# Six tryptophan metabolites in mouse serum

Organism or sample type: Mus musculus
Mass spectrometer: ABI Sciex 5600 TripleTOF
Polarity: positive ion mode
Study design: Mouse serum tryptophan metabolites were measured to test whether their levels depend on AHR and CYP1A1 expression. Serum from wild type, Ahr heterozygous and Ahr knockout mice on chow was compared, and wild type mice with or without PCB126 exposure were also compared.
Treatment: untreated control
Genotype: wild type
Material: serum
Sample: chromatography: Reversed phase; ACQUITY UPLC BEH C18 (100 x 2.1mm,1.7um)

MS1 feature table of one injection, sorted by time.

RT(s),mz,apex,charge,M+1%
55,110.0082,3.7e3,-,-
60,158.9633,2.1e4,-,-
60,422.8803,2.4e3,-,-
64,203.0525,5.1e5,1,9
64,383.1160,1.6e5,1,14
64,104.1066,3.2e4,-,-
64,318.9694,7.5e3,-,-
64,175.1179,7.2e3,-,-
64,256.8202,4.0e3,-,-
64,198.8610,3.9e3,-,-
64,196.8644,3.4e3,-,-
64,156.0759,2.3e3,-,-
67,61.0394,1.5e4,-,-
67,140.0677,1.4e4,-,-
67,427.0963,8.3e3,-,-
67,261.0111,8.3e3,-,-
67,449.0769,4.8e3,-,-
67,116.0702,4.4e3,-,-
67,471.0578,3.5e3,-,-
67,156.0415,3.2e3,-,-
67,276.1198,2.9e3,-,-
67,258.1114,2.5e3,-,-
69,298.1031,2.5e3,-,-
69,323.0074,2.5e3,-,-
74,217.0683,5.6e4,1,7
74,169.0353,2.5e4,-,-
74,397.1319,1.5e4,-,-
76,118.0859,2.7e4,1,6
76,63.9976,1.4e4,-,-
76,81.0169,8.4e3,-,-
76,130.0856,4.0e3,-,-
79,204.1231,1.6e5,-,-
79,79.0209,9.1e4,-,-
79,578.1176,6.7e3,-,-
81,635.1408,8.2e4,1,29
81,556.1363,1.4e4,1,23
81,215.0159,1.2e4,1,8
81,651.1103,1.0e4,-,-
81,267.0586,9.5e3,-,-
81,667.0742,9.3e3,-,-
81,278.5739,7.1e3,-,-
81,258.1117,4.1e3,-,-
81,755.0912,3.4e3,-,-
81,381.0889,2.7e3,-,-
81,764.0375,2.6e3,-,-
81,437.9692,2.4e3,-,-
81,688.0521,2.3e3,-,-
81,318.0710,2.2e3,-,-
83,333.0862,1.8e4,1,13
95,233.9821,6.3e3,-,-
95,324.0142,2.3e3,1,33
98,205.9870,2.7e3,-,-
107,153.0404,2.8e4,1,8
107,280.1394,4.8e3,-,-
107,262.1289,2.5e3,-,-
109,278.5724,1.2e4,2,25
109,556.1380,9.5e3,1,24
109,427.0939,2.5e3,1,29
109,229.1549,2.5e3,1,14
112,613.1580,4.8e5,1,23
112,307.0833,3.6e5,2,30
112,308.0843,7.0e4,2,19
112,290.1349,5.0e4,1,15
112,182.0813,4.4e4,1,11
112,484.1161,3.9e4,1,20
112,165.0544,1.9e4,1,10
112,136.0755,1.4e4,-,-
112,666.0703,1.2e4,1,66
112,267.0584,9.3e3,-,-
112,355.0720,8.1e3,1,13
112,202.1802,8.0e3,-,-
112,275.5670,7.4e3,2,25
112,298.5700,7.2e3,2,27
112,312.1157,6.8e3,-,-
112,538.1276,6.5e3,-,-
112,130.0496,4.1e3,-,-
112,334.0435,3.8e3,2,36
112,711.1240,3.5e3,-,-
112,326.0566,3.4e3,2,37
112,233.1130,3.1e3,-,-
112,113.0342,2.7e3,-,-
112,409.0847,2.7e3,-,-
112,147.0441,2.6e3,-,-
112,381.0901,2.6e3,-,-
112,318.0701,2.5e3,-,-
112,171.1485,2.2e3,-,-
114,333.0863,3.9e4,1,14
114,635.1410,2.7e4,1,28
114,651.1101,4.7e3,-,-
114,306.1169,4.1e3,-,-
114,269.5672,3.0e3,-,-
114,344.1352,2.7e3,-,-
114,765.0397,2.6e3,-,-
114,267.1338,2.6e3,-,-
117,101.0233,5.8e3,-,-
117,289.9725,5.4e3,-,-
117,307.0468,3.7e3,-,-
117,393.0345,3.4e3,-,-
117,259.0294,3.1e3,1,29
117,189.9553,2.1e3,-,-
119,407.9986,2.5e4,1,17
119,248.1493,1.0e4,1,22
119,290.9792,8.7e3,-,-
119,559.1492,7.6e3,-,-
119,275.0077,4.7e3,-,-
119,141.0154,4.1e3,-,-
119,372.9768,2.7e3,-,-
119,377.0560,2.5e3,1,28
124,388.1093,4.2e3,2,40
131,322.1068,2.5e3,-,-
138,86.0961,1.8e4,1,7
140,291.0699,9.2e3,1,17
140,133.1048,4.1e3,-,-
140,284.0992,2.0e3,1,31
147,137.0453,6.7e3,1,7
147,269.0886,2.7e3,1,26
150,132.1016,5.1e4,-,-
150,445.1828,8.4e3,1,24
157,160.0755,1.8e4,1,11
157,177.1017,2.2e3,1,21
159,141.9581,2.4e3,-,-
171,218.1383,3.7e4,1,11
171,308.0867,4.1e3,-,-
174,294.1544,3.3e4,1,14
174,276.1436,1.6e4,1,18
174,153.0404,1.4e4,-,-
174,339.1548,5.2e3,-,-
174,191.0807,3.5e3,1,23
174,469.1054,2.5e3,-,-
176,641.1532,4.3e3,1,33
176,655.1683,3.6e3,1,36
181,245.1491,1.1e4,-,-
181,367.1505,3.7e3,1,23
185,247.1289,3.4e4,-,-
185,279.1007,1.4e4,-,-
190,166.0859,2.4e5,1,10
190,120.0803,1.8e5,-,-
197,328.1390,3.8e3,-,-
197,384.1150,2.6e3,1,18
197,310.1280,2.0e3,1,21
204,168.0626,2.3e3,-,-
209,205.0154,4.1e3,-,-
209,87.0800,2.4e3,-,-
209,127.0724,2.3e3,-,-
221,334.1329,4.8e3,-,-
226,217.1048,2.3e3,-,-
228,368.0950,1.8e4,-,-
228,279.1340,4.3e3,-,-
233,232.1541,9.3e4,1,14
240,367.1494,5.7e3,-,-
242,188.0700,2.7e5,1,12
242,205.0971,2.0e5,1,12
242,159.0911,8.5e3,-,-
242,146.0598,7.5e3,-,-
242,144.0801,5.2e3,-,-
242,132.0802,3.9e3,-,-
245,613.1597,2.6e3,-,-
273,261.1449,4.6e4,1,14
273,283.1264,2.7e3,-,-
276,227.0887,8.5e3,1,13
276,169.0857,2.4e3,-,-
283,402.2133,3.9e3,-,-
283,195.0629,3.5e3,-,-
288,295.1296,2.0e4,-,-
295,390.1874,3.5e3,1,19
307,183.0629,2.2e3,-,-
314,246.1701,4.1e3,-,-
326,209.0790,2.5e4,-,-
326,169.0864,5.4e3,-,-
326,151.0759,4.0e3,-,-
326,123.0805,3.7e3,1,11
330,227.0893,4.6e3,1,13
330,187.0965,3.2e3,-,-
340,321.1666,3.4e3,-,-
342,216.0630,3.4e3,-,-
347,209.0785,2.2e4,-,-
347,169.0858,2.2e3,-,-
349,712.8320,1.7e4,2,81
352,662.3075,5.5e3,-,-
354,820.8694,4.8e5,2,152
354,547.5825,1.4e5,1,17
354,554.9091,2.8e4,3,92
354,565.2202,2.1e4,3,154
354,822.8729,1.9e4,-,-
354,285.1317,1.6e4,1,16
354,560.2313,1.6e4,3,81
354,847.3254,1.5e4,-,-
354,424.4189,9.8e3,2,46
354,420.4264,9.3e3,2,44
354,424.6701,7.4e3,2,34
354,424.1675,5.5e3,-,-
354,840.8458,4.4e3,-,-
354,416.4318,4.3e3,-,-
354,858.3178,3.8e3,2,124
354,541.5783,3.1e3,-,-
364,428.1903,8.5e3,1,27
371,245.1363,4.8e3,-,-
373,241.1054,4.3e3,-,-
375,197.0786,5.6e3,1,13
375,157.0854,3.7e3,-,-
387,241.1052,7.0e3,-,-
387,201.1124,5.7e3,-,-
392,260.1862,1.3e4,-,-
397,206.0812,3.1e3,-,-
402,54.0085,9.8e3,-,-
402,174.1123,2.8e3,-,-
402,196.0941,2.7e3,-,-
409,241.1046,3.1e4,1,12
409,313.0607,4.9e3,-,-
411,199.0938,2.1e3,1,9
416,330.1921,2.8e3,-,-
418,195.0991,3.1e3,-,-
430,441.1152,2.1e3,-,-
444,288.0521,2.0e3,-,-
447,430.1270,8.0e4,-,-
447,211.0932,6.7e4,1,11
447,171.1007,5.5e4,1,11
447,431.1334,4.7e4,-,-
447,125.0951,2.8e4,-,-
447,283.0491,1.4e4,-,-
447,233.0749,1.0e4,-,-
447,284.0559,9.3e3,1,17
447,143.1058,4.9e3,-,-
447,153.0897,4.9e3,-,-
447,227.0579,2.7e3,-,-
452,255.1193,9.2e3,1,13
452,313.1609,8.1e3,-,-
452,215.1264,7.1e3,1,14
452,273.1672,3.4e3,-,-
459,185.1140,2.3e3,-,-
466,977.4937,1.1e4,-,-
466,977.2423,1.1e4,2,64
466,977.9932,5.0e3,-,-
466,976.9887,4.7e3,-,-
466,982.7376,3.6e3,2,94
466,982.4852,2.2e3,1,76
475,474.2870,5.0e3,-,-
478,614.3466,4.4e4,2,78
511,157.1215,2.3e3,-,-
518,269.1356,7.1e3,1,14
518,229.1430,3.4e3,-,-
520,225.1094,6.1e3,-,-
520,185.1165,5.5e3,-,-
520,297.0655,4.7e3,-,-
520,139.1112,2.8e3,-,-
520,331.2082,2.7e3,1,16
520,298.0723,2.6e3,1,24
542,480.2769,2.5e3,1,36
558,975.8202,3.3e3,-,-
558,759.0844,2.6e3,3,104
558,759.5295,2.1e3,-,-
561,854.0935,5.1e3,-,-
561,853.9698,4.9e3,-,-
561,854.2198,3.9e3,-,-
561,759.1950,3.7e3,-,-
561,759.3071,3.5e3,-,-
561,975.9630,3.2e3,-,-
561,976.1073,3.1e3,-,-
561,853.8444,3.0e3,2,83
561,281.1718,2.9e3,-,-
561,975.6769,2.3e3,1,11
561,853.7197,2.2e3,-,-
592,199.1328,1.1e4,-,-
592,311.0821,8.2e3,-,-
592,239.1254,7.5e3,-,-
592,312.0884,3.4e3,1,24
592,153.1272,2.7e3,-,-
601,158.9610,3.2e3,-,-
606,213.1098,2.3e4,1,8
606,191.1276,2.2e3,-,-
611,233.1148,3.1e3,-,-
613,930.1699,2.3e4,-,-
613,930.2703,2.1e4,-,-
613,930.3694,1.9e4,-,-
613,930.4716,1.6e4,-,-
613,845.7923,1.4e4,-,-
613,930.5718,1.4e4,-,-
613,845.8838,1.2e4,-,-
613,930.6724,1.1e4,1,7
613,845.9749,9.2e3,-,-
613,845.7005,8.9e3,-,-
613,846.0660,7.6e3,-,-
613,930.0711,7.2e3,-,-
613,930.7695,6.9e3,1,20
613,845.5200,5.7e3,-,-
613,846.1562,5.3e3,-,-
613,845.6090,4.9e3,-,-
613,246.2432,4.7e3,-,-
613,929.9691,4.5e3,1,52
613,929.8688,4.5e3,1,93
613,211.1335,3.5e3,-,-
613,846.2460,3.3e3,1,14
613,775.3099,3.1e3,-,-
613,775.4786,3.0e3,-,-
613,932.4671,3.0e3,-,-
613,775.3947,2.8e3,-,-
613,932.5662,2.6e3,-,-
613,932.3686,2.6e3,2,59
613,932.2682,2.5e3,1,34
613,775.5612,2.4e3,-,-
623,266.1727,1.0e4,-,-
623,226.1802,8.5e3,-,-
623,244.1910,5.8e3,-,-
630,277.0412,6.6e3,-,-
632,970.2530,2.4e4,3,90
632,970.1408,1.9e4,3,132
632,971.0326,7.4e3,-,-
632,873.5319,5.2e3,-,-
632,873.4306,5.0e3,-,-
632,873.7324,4.8e3,-,-
632,873.6317,4.6e3,-,-
632,873.3283,4.0e3,2,94
632,969.9167,3.5e3,-,-
632,972.3661,2.9e3,3,121
632,873.2306,2.8e3,-,-
632,972.1465,2.3e3,3,110
632,975.2504,2.3e3,-,-
632,976.1331,2.2e3,3,141
634,970.3638,2.8e4,-,-
634,970.6981,2.0e4,-,-
634,956.1374,4.8e3,-,-
634,970.0294,3.6e3,-,-
634,956.0259,3.3e3,3,121
634,972.5829,2.9e3,3,168
634,956.4701,2.8e3,-,-
634,955.9130,2.1e3,3,201
639,948.2432,9.1e3,-,-
639,948.1311,8.1e3,3,112
639,948.5786,7.2e3,-,-
639,948.0196,5.0e3,3,182
644,871.8313,9.0e3,-,-
644,871.7285,7.7e3,-,-
644,871.9299,6.9e3,-,-
644,971.1418,6.6e3,-,-
644,871.6305,6.2e3,2,65
644,971.2528,5.1e3,-,-
644,871.5303,4.9e3,2,107
644,971.3643,4.0e3,-,-
644,971.4781,2.5e3,-,-
644,973.4730,2.1e3,-,-
646,968.4765,2.7e4,-,-
646,968.5869,2.4e4,-,-
646,968.8087,1.6e4,-,-
646,968.9216,1.4e4,-,-
646,968.3661,8.1e3,3,276
646,971.0299,7.4e3,-,-
646,968.1400,5.9e3,-,-
646,969.1432,5.9e3,-,-
646,968.2539,4.4e3,1,77
646,872.2304,2.5e3,-,-
646,974.2440,2.2e3,3,122
646,968.0341,2.1e3,-,-
646,973.0271,2.0e3,3,112
658,158.9610,2.6e3,1,13
658,583.2543,2.1e3,1,37
663,277.1888,2.0e4,1,15
663,255.2067,1.6e4,-,-
668,982.0321,9.2e3,3,103
668,981.9198,9.2e3,3,123
668,981.8068,5.0e3,3,273
668,984.5848,2.7e3,-,-
668,984.3624,2.1e3,-,-
670,373.2734,2.1e4,1,27
670,355.2631,1.2e4,-,-
670,391.2842,3.2e3,1,31
675,467.1523,4.0e3,-,-
699,355.2630,4.0e3,-,-
699,432.2805,2.4e3,-,-
701,391.2845,1.5e4,1,25
701,373.2740,1.0e4,1,23
703,397.1839,3.2e3,-,-
706,237.1484,3.8e3,-,-
706,277.1407,3.0e3,-,-
710,250.1778,1.6e4,1,19
710,228.1958,1.3e4,1,16
729,411.1983,2.2e4,-,-
729,389.2164,1.8e4,-,-
729,371.2055,2.8e3,1,19
729,257.1742,2.4e3,-,-
732,274.2743,7.3e4,1,19
734,371.2581,3.8e3,-,-
734,230.2481,3.0e3,-,-
737,512.3361,3.6e3,1,34
739,455.3152,2.1e3,1,36
741,309.1310,2.1e4,1,16
741,304.1759,2.7e3,-,-
744,353.1570,4.8e3,1,20
744,457.3318,2.7e3,1,28
744,331.2094,2.3e3,-,-
744,348.2010,2.2e3,-,-
744,353.1932,2.1e3,-,-
746,403.2330,1.7e4,1,25
746,397.1839,8.5e3,1,21
746,385.2224,4.5e3,-,-
746,420.2582,3.8e3,1,26
746,392.2284,3.3e3,-,-
748,355.2633,4.6e4,-,-
748,373.2742,4.5e4,1,28
748,425.2148,2.3e4,1,22
748,426.3213,1.4e4,1,26
